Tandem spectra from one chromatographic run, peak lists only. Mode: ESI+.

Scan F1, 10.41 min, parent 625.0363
477.9883|4,
540.0063|11,
622.0287|100,
623.0317|17

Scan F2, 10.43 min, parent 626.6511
476.9961|5,
477.9942|5,
478.9899|9,
541.0088|16,
542.0060|6,
559.0164|7,
622.0239|5,
623.0318|100,
624.0349|63,
625.0324|8

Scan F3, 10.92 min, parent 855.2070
223.0609|10,
285.0059|5,
299.0614|10,
300.0622|9,
355.0707|14,
356.0676|13,
357.0601|6,
359.0351|6,
361.0201|7,
855.2057|100

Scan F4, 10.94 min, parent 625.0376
477.9886|5,
540.0056|11,
622.0287|100,
623.0317|18

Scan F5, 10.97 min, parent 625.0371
477.9891|4,
540.0062|11,
558.0170|4,
622.0294|100,
623.0320|17

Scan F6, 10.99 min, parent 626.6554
476.9951|4,
478.9937|6,
540.0001|5,
541.0096|14,
542.0092|7,
559.0164|5,
622.0295|4,
623.0312|100,
624.0342|70,
625.0347|6

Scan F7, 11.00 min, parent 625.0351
477.9885|4,
540.0060|12,
558.0174|5,
622.0289|100,
623.0317|18

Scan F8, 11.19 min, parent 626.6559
477.9908|6,
478.9910|4,
540.0020|5,
541.0064|16,
542.0118|8,
559.0142|4,
622.0289|5,
623.0319|100,
624.0321|65,
625.0347|11

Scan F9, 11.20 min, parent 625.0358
477.9884|5,
540.0060|12,
558.0165|5,
622.0292|100,
623.0318|18

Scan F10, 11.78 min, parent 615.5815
615.5801|100

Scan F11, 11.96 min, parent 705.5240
295.8977|5,
559.5191|100,
560.5215|26,
705.5235|12

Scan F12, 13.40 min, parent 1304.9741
622.0275|7,
681.9537|4,
701.9626|100,
702.9628|13,
703.9578|46,
704.9595|7,
711.9603|10,
1304.9663|11

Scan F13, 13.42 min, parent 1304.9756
622.0306|6,
701.9600|100,
702.9629|8,
703.9585|43,
704.9610|8,
711.9536|7,
1304.9697|10

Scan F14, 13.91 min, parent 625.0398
477.9893|5,
540.0062|11,
558.0165|4,
622.0290|100,
623.0323|17

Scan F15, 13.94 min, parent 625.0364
477.9892|5,
540.0062|12,
558.0160|4,
622.0288|100,
623.0320|18

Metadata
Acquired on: maXis
Study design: Untargeted LC-MS/MS metabolomics of commercial tea products (green, black, white, oolong, pu'er, matcha), comparing tea brewed in hot water for different times with ethanol-extracted dry tea leaves. Designed as a food metabolomics class project.
Run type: blank
Method: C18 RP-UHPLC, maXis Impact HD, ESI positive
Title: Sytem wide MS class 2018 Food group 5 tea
